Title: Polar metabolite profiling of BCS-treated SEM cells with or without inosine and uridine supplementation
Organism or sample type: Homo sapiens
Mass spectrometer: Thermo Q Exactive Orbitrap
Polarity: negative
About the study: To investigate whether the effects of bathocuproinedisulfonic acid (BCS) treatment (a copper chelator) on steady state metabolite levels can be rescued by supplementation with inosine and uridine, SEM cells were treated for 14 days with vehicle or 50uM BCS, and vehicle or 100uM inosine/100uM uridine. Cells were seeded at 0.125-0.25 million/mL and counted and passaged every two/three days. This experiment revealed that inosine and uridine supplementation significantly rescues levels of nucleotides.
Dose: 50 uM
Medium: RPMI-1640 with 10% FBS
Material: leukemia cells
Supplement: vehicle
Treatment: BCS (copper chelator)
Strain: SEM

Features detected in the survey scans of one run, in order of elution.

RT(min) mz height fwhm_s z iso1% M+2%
12.90 369.959 4.5e4 22 - - -
12.90 288.975 2.7e4 20 - - -
12.92 161.010 4.2e5 32 - - -
12.92 365.036 1.9e5 25 1 16 -
12.92 292.978 1.7e5 18 - - -
12.92 72.993 1.2e5 26 - - -
12.92 389.017 8.4e4 28 - - -
12.92 291.981 4.7e4 22 - - -
12.92 372.026 4.0e4 22 - - -
12.92 406.031 3.5e4 20 - - -
12.92 128.984 2.9e4 22 - - -
12.94 422.996 5.7e4 88 - - -
12.94 125.997 4.4e4 10 - - -
12.94 491.048 3.9e4 13 - - -
12.94 448.932 3.9e4 13 - - -
12.94 146.995 3.4e4 8 - - -
12.94 130.016 3.3e4 7 - - -
12.94 138.003 3.3e4 12 - - -
12.94 220.937 2.8e4 18 - - -
12.94 185.119 2.7e4 5 - - -
12.96 370.955 1.8e5 20 - - -
12.96 520.062 6.4e4 32 - - -
12.96 180.977 4.2e4 12 - - -
12.96 363.021 3.7e4 10 - - -
12.96 429.058 3.5e4 13 - - -
12.96 311.880 2.6e4 10 - - -
12.96 341.109 2.4e4 10 - - -
12.96 228.994 2.4e4 13 - - -
12.98 320.035 5.5e4 25 - - -
12.98 537.054 4.8e4 32 - - -
12.98 124.005 4.2e4 93 - - -
12.98 139.016 3.4e4 107 - - -
12.98 224.907 2.7e4 7 - - -
12.98 206.047 2.6e4 14 - - -
13.00 790.941 4.1e4 49 - - -
13.02 521.059 2.1e5 38 1 23 -
13.02 116.008 4.5e4 36 - - -
13.04 343.031 5.6e4 19 - - -
13.04 221.083 3.3e4 30 - - -
13.04 557.081 3.2e4 16 - - -
13.06 145.016 8.9e5 14 - - -
13.06 319.031 3.7e5 30 - - -
13.06 345.058 3.0e5 16 1 17 -
13.06 172.063 7.0e4 14 - - -
13.06 461.993 6.0e4 16 - - -
13.06 210.993 3.9e4 10 - - -
13.06 363.996 3.2e4 65 - - -
13.06 226.182 3.0e4 30 - - -
13.08 216.052 2.4e5 14 - - -
13.08 440.010 1.0e5 13 1 47 -
13.08 387.057 8.7e4 18 - - -
13.08 261.062 4.6e4 39 - - -
13.08 185.156 3.5e4 36 - - -
13.08 389.036 3.2e4 7 - - -
13.10 240.052 5.8e5 12 1 12 -
13.10 418.030 2.5e5 11 - - -
13.10 159.529 2.5e5 12 - - -
13.10 284.041 8.1e4 12 - - -
13.10 420.050 7.8e4 19 - - -
13.10 663.115 7.5e4 10 - - -
13.10 505.064 6.0e4 12 - - -
13.10 358.018 5.0e4 11 - - -
13.10 112.014 4.3e4 107 - - -
13.10 333.019 4.2e4 20 - - -
13.10 395.046 3.5e4 8 - - -
13.10 265.148 2.8e4 45 - - -
13.12 80.965 6.6e5 23 - - -
13.12 342.044 4.4e5 13 1 13 -
13.12 373.041 1.7e5 22 1 20 -
13.12 364.026 1.2e5 16 - - -
13.12 570.998 9.4e4 43 - - -
13.12 424.036 8.4e4 13 - - -
13.12 502.013 8.1e4 11 - - -
13.12 635.093 8.0e4 16 - - -
13.12 239.020 5.3e4 32 - - -
13.12 277.020 4.2e4 16 - - -
13.12 196.062 4.0e4 17 - - -
13.12 318.047 3.6e4 33 - - -
13.12 495.080 3.5e4 20 - - -
13.12 243.051 3.1e4 17 - - -
13.12 235.171 2.8e4 18 - - -
13.12 237.004 2.5e4 16 - - -
13.14 112.990 3.4e5 79 - - -
13.14 479.068 1.3e5 35 - - -
13.14 382.965 9.2e4 103 - - -
13.14 209.010 8.6e4 19 - - -
13.14 425.038 5.4e4 28 - - -
13.14 293.997 3.5e4 31 - - -
13.14 395.000 3.2e4 24 - - -
13.14 398.967 2.9e4 45 - - -
13.14 111.030 2.8e4 14 - - -
13.14 185.119 2.8e4 19 - - -
13.14 365.994 2.7e4 13 - - -
13.14 341.073 2.6e4 10 - - -
13.14 242.961 2.5e4 6 - - -
13.16 419.047 4.4e5 18 - - -
13.16 257.030 2.3e5 24 - - -
13.16 179.000 8.5e4 18 - - -
13.16 232.952 7.5e4 20 - - -
13.16 386.008 4.9e4 16 - - -
13.16 161.037 3.6e4 49 - - -
13.16 555.065 3.1e4 10 - - -
13.16 391.052 2.9e4 35 - - -
13.16 177.093 2.1e4 8 - - -
13.18 329.846 8.0e4 19 - - -
13.18 153.021 6.8e4 124 - - -
13.18 405.067 5.3e4 73 - - -
13.18 467.067 4.5e4 40 - - -
13.18 234.948 3.6e4 12 - - -
13.18 175.087 3.3e4 17 - - -
13.18 375.057 3.1e4 59 - - -
13.18 279.036 2.3e4 14 - - -
13.20 335.062 7.0e4 13 - - -
13.20 189.956 5.0e4 17 - - -
13.20 487.073 4.3e4 19 - - -
13.20 401.057 3.2e4 28 - - -
13.20 88.040 2.9e4 70 - - -
13.22 276.044 1.0e5 19 - - -
13.22 333.841 3.9e4 11 - - -
13.22 355.052 3.2e4 36 - - -
13.22 194.928 2.4e4 18 - - -
13.22 201.983 2.3e4 30 - - -
13.24 231.948 1.1e6 20 - - -
13.24 435.078 2.4e5 41 1 25 -
13.24 533.078 6.8e4 23 - - -
13.24 100.004 2.8e4 33 - - -
13.24 391.982 2.8e4 8 - - -
13.24 322.050 2.6e4 16 - - -
13.26 233.945 3.9e5 20 - - -
13.26 187.959 1.6e5 17 - - -
13.26 215.020 5.1e4 65 - - -
13.26 132.032 3.9e4 28 - - -
13.26 182.995 3.5e4 16 - - -
13.26 353.036 2.7e4 13 - - -
13.26 415.052 2.5e4 11 - - -
13.28 275.041 8.6e5 20 - - -
13.28 433.062 8.8e4 58 - - -
13.28 308.026 4.7e4 10 - - -
13.28 174.964 4.2e4 40 - - -
13.28 480.071 3.9e4 28 - - -
13.28 157.027 3.2e4 100 - - -
13.30 87.009 4.9e5 106 - - -
13.30 331.844 8.3e4 20 - - -
13.30 431.047 7.5e4 34 - - -
13.30 371.975 3.5e4 35 - - -
13.32 227.021 2.5e5 21 1 12 -
13.32 197.010 1.6e5 17 - - -
13.32 273.062 6.7e4 23 - - -
13.32 291.072 5.6e4 17 - - -
13.32 557.081 2.8e4 8 - - -
13.32 389.036 2.4e4 7 - - -
13.32 334.998 2.1e4 18 - - -
13.34 206.031 3.9e4 98 - - -
13.34 166.959 3.3e4 48 - - -
13.34 204.031 2.4e4 15 - - -
13.36 437.057 4.0e4 31 - - -
13.36 311.880 2.7e4 10 - - -
13.36 260.873 2.0e4 10 - - -
13.38 345.047 3.2e4 7 - - -
13.38 151.041 2.7e4 24 - - -
13.40 359.026 1.2e5 18 - - -
13.40 175.018 8.2e4 106 - - -
13.40 385.042 5.0e4 35 - - -
13.40 394.944 4.7e4 6 - - -
13.40 247.046 2.3e4 6 - - -
13.42 140.967 2.6e4 46 - - -
13.42 398.957 2.4e4 15 - - -
13.42 258.008 2.0e4 10 - - -
13.42 127.078 1.9e4 10 - - -
13.44 153.114 1.4e5 21 - - -
13.44 175.034 9.4e4 161 - - -
13.44 175.019 6.5e4 35 - - -
13.44 417.068 5.3e4 135 - - -
13.44 351.057 4.3e4 99 - - -
13.44 401.057 2.9e4 30 - - -
13.44 477.052 2.8e4 15 - - -
13.46 145.016 7.5e5 17 - - -
13.46 331.031 4.0e5 93 1 14 -
13.46 312.008 1.3e5 160 - - -
13.46 393.031 7.9e4 17 - - -
13.46 130.016 2.8e4 117 - - -
13.46 126.906 2.5e4 24 - - -
13.46 238.892 2.3e4 12 - - -
13.46 413.057 2.2e4 11 - - -
13.49 128.037 8.8e5 11 - - -
13.49 504.930 3.4e4 18 - - -
13.49 239.141 2.7e4 21 - - -
13.49 173.083 2.7e4 59 - - -
13.49 213.041 2.3e4 18 - - -
13.51 395.046 4.6e4 25 - - -
13.51 269.212 2.9e4 19 - - -
13.51 544.954 2.5e4 12 - - -
13.51 371.062 2.1e4 10 - - -
13.53 311.005 4.9e4 19 - - -
13.53 241.003 4.1e4 11 - - -
13.53 260.013 2.9e4 16 - - -
13.53 359.043 2.3e4 21 - - -
13.55 315.000 9.2e4 17 - - -
13.55 370.042 4.5e4 21 - - -
13.55 269.030 3.1e4 21 - - -
13.55 203.057 2.6e4 10 - - -
13.55 576.067 2.6e4 19 - - -
13.55 276.932 2.5e4 7 - - -
13.57 216.993 2.7e4 43 - - -
13.57 118.011 2.0e4 7 - - -
13.59 259.009 2.7e5 15 - - -
13.59 336.057 1.9e5 16 1 15 -
13.59 195.907 3.6e4 17 - - -
13.59 99.020 3.4e4 48 - - -
13.59 221.083 2.6e4 10 - - -
13.61 273.025 2.3e5 23 1 12 -
13.61 380.047 8.0e4 15 - - -
13.61 479.049 4.4e4 13 - - -
13.61 175.088 4.0e4 24 - - -
13.61 445.062 3.6e4 19 - - -
13.61 424.054 2.3e4 6 - - -
13.63 80.965 5.9e5 12 - - -
13.63 229.036 3.7e4 53 - - -
13.63 284.041 3.4e4 23 - - -
13.63 379.052 3.4e4 17 - - -
13.65 394.944 5.1e4 13 - - -
13.65 231.051 3.2e4 24 - - -
13.65 197.980 2.7e4 23 - - -
13.65 222.983 2.6e4 5 - - -
13.65 151.041 2.5e4 64 - - -
13.65 156.003 2.5e4 12 - - -
13.65 85.004 2.1e4 25 - - -
13.67 128.037 8.7e5 10 - - -
13.67 369.008 6.0e4 23 - - -
13.67 286.028 4.0e4 22 - - -
13.67 138.003 3.0e4 83 - - -
13.67 547.074 3.0e4 11 - - -
13.67 153.993 2.7e4 24 - - -
13.67 277.020 2.6e4 16 - - -
13.67 204.031 2.2e4 12 - - -
13.69 317.015 1.2e5 20 - - -
13.69 301.020 9.0e4 35 - - -
13.69 463.072 3.4e4 20 - - -
13.69 311.880 3.2e4 19 - - -
13.69 333.019 2.9e4 30 - - -
13.69 102.020 2.1e4 6 - - -
13.71 210.042 3.2e4 102 - - -
13.71 168.083 2.9e4 16 - - -
13.71 136.005 2.7e4 10 - - -
13.71 240.871 2.1e4 13 - - -
13.73 145.016 7.0e5 22 - - -
13.73 174.964 3.8e4 13 - - -
13.73 425.038 3.6e4 18 - - -
13.73 329.015 3.1e4 50 - - -
13.75 285.025 3.0e5 20 - - -
13.75 347.048 4.2e4 17 - - -
13.75 403.032 2.6e4 19 - - -
13.75 151.053 2.6e4 11 - - -
13.75 135.047 2.5e4 46 - - -
13.75 305.015 2.4e4 10 - - -
13.77 138.021 5.0e5 13 - - -
13.77 333.046 1.8e5 48 1 16 -
13.77 335.008 4.4e4 18 - - -
13.77 359.062 2.9e4 24 - - -
13.79 239.141 3.4e4 88 - - -
13.79 237.004 2.5e4 10 - - -
13.79 77.970 2.5e4 8 - - -
13.79 225.005 2.2e4 11 - - -
13.81 271.010 1.1e5 29 - - -
13.81 387.057 3.7e4 35 - - -
13.81 226.182 3.0e4 81 - - -
13.81 314.005 2.5e4 10 - - -
13.83 541.067 1.0e5 19 1 22 -
13.83 319.013 5.7e4 26 - - -
13.83 213.187 2.2e4 13 - - -
13.83 243.015 2.2e4 10 - - -
13.85 80.965 5.9e5 12 - - -
13.85 241.036 4.0e4 51 - - -
13.85 140.984 4.0e4 22 - - -
13.85 155.948 2.5e4 10 - - -
13.85 194.047 2.0e4 12 - - -
13.85 207.031 2.0e4 12 - - -
13.85 115.008 1.8e4 11 - - -
13.85 154.002 1.8e4 14 - - -
13.87 315.036 5.0e4 32 - - -
13.87 132.032 3.0e4 54 - - -
13.87 171.031 2.9e4 76 - - -
13.87 210.034 2.7e4 43 - - -
13.87 175.040 2.4e4 11 - - -
13.87 235.122 2.4e4 59 - - -
13.87 359.042 2.3e4 18 - - -
13.89 131.084 6.3e5 11 - - -
13.89 477.052 2.7e4 24 - - -
13.89 269.212 2.1e4 13 - - -
13.89 444.024 2.1e4 16 - - -
13.89 250.145 1.9e4 8 - - -
13.91 293.053 8.6e4 31 - - -
13.91 174.103 3.8e4 24 - - -
13.91 211.061 3.1e4 32 - - -
13.91 265.148 2.6e4 13 - - -
13.91 206.047 2.1e4 8 - - -
13.91 135.946 2.1e4 17 - - -
13.91 213.085 1.9e4 7 - - -
13.93 195.087 2.5e5 27 - - -
13.93 163.075 1.2e5 159 - - -
13.93 154.063 9.6e4 155 - - -
13.93 228.000 3.0e4 37 - - -
13.93 220.147 2.5e4 41 - - -
13.93 164.985 2.2e4 25 - - -
13.95 164.029 3.1e4 13 - - -
13.95 210.983 2.7e4 22 - - -
13.95 130.052 2.7e4 22 - - -
13.95 182.994 2.6e4 36 - - -
13.97 178.061 1.1e5 26 - - -
13.97 196.977 1.1e5 18 - - -
13.97 156.079 7.5e4 23 - - -
13.97 175.019 6.7e4 52 - - -
13.97 391.180 2.9e4 13 - - -
13.97 136.005 2.7e4 63 - - -
13.97 219.042 1.9e4 12 - - -
13.99 128.037 8.6e5 10 - - -
13.99 131.084 7.0e5 18 1 7 -
13.99 138.021 5.0e5 12 - - -
13.99 228.994 1.3e5 75 - - -
13.99 254.016 1.0e5 55 - - -
13.99 235.079 8.9e4 29 - - -
13.99 135.972 3.3e4 163 - - -
13.99 395.000 3.1e4 34 - - -
13.99 245.087 3.1e4 23 - - -
13.99 347.216 2.3e4 8 - - -
13.99 310.902 2.3e4 16 - - -
14.01 226.997 3.5e5 76 - - -
14.01 369.198 8.1e4 16 - - -
14.01 442.932 6.8e4 25 - - -
14.01 208.987 6.2e4 48 - - -
14.01 188.021 2.7e4 29 - - -
14.01 210.932 2.5e4 20 - - -
14.01 289.029 2.3e4 12 - - -
14.01 94.984 2.2e4 42 - - -
14.01 196.091 2.1e4 12 - - -
14.01 102.020 2.0e4 6 - - -
14.03 183.114 9.5e5 26 - - -
14.03 138.095 1.5e5 25 - - -
14.03 291.953 6.0e4 78 - - -
14.03 182.110 4.4e4 30 - - -
14.03 379.206 4.0e4 24 - - -
14.03 242.961 3.3e4 156 - - -
14.03 168.083 2.7e4 17 - - -
14.03 236.005 2.6e4 20 - - -
14.03 290.945 2.5e4 22 - - -
14.03 116.008 2.4e4 26 - - -
14.03 153.993 2.1e4 22 - - -
14.05 205.095 8.6e4 23 - - -
14.05 301.051 4.8e4 29 - - -
14.05 263.041 3.2e4 26 - - -
14.05 303.062 2.9e4 17 - - -
14.05 341.073 2.8e4 48 - - -
14.05 385.042 2.3e4 42 - - -
14.05 201.078 2.2e4 10 - - -
14.05 465.052 2.2e4 19 - - -
14.07 99.009 5.1e5 38 - - -
14.07 138.021 4.6e5 6 - - -
14.07 187.072 2.8e4 24 - - -
14.07 365.975 2.2e4 26 - - -
14.07 394.757 2.2e4 16 - - -
14.07 237.004 2.0e4 7 - - -
14.09 395.176 2.1e4 12 - - -
14.09 165.090 2.0e4 17 - - -
14.11 356.976 4.5e4 152 - - -
14.11 172.026 3.3e4 82 - - -
14.11 174.966 2.5e4 10 - - -
14.11 243.015 2.4e4 6 - - -
14.11 228.161 2.3e4 16 - - -
14.11 194.047 2.2e4 22 - - -
14.13 116.930 5.5e5 72 - - -
14.13 210.973 7.7e4 122 - - -
14.13 136.893 4.0e4 32 - - -
14.13 254.919 2.0e4 10 - - -
14.15 135.031 1.7e6 124 - - -
14.15 138.021 5.1e5 29 - - -
14.15 263.475 3.8e4 28 - - -
14.15 100.004 3.1e4 40 - - -
14.15 293.997 2.7e4 36 - - -
14.15 199.026 2.5e4 11 - - -
14.15 206.047 2.3e4 8 - - -
14.17 145.016 7.0e5 8 - - -
14.17 80.965 6.8e5 16 - - -
14.17 76.970 3.8e5 256 - - -
14.17 277.056 2.4e5 17 - - -
14.17 562.972 2.9e4 24 - - -
14.17 381.031 2.5e4 18 - - -
14.17 459.042 2.5e4 24 - - -
14.17 445.062 2.3e4 14 - - -
14.17 442.962 2.2e4 27 - - -
14.17 224.057 2.1e4 8 - - -
14.17 143.917 1.8e4 10 - - -
14.18 259.046 1.9e5 19 1 14 -
14.18 117.930 6.9e4 54 - - -
14.18 209.977 2.6e4 19 - - -
14.18 365.994 2.3e4 81 - - -
14.18 143.036 2.3e4 23 - - -
14.18 130.089 2.3e4 16 - - -
14.18 359.026 2.0e4 23 - - -
14.18 199.955 1.8e4 10 - - -
14.18 288.987 1.8e4 16 - - -
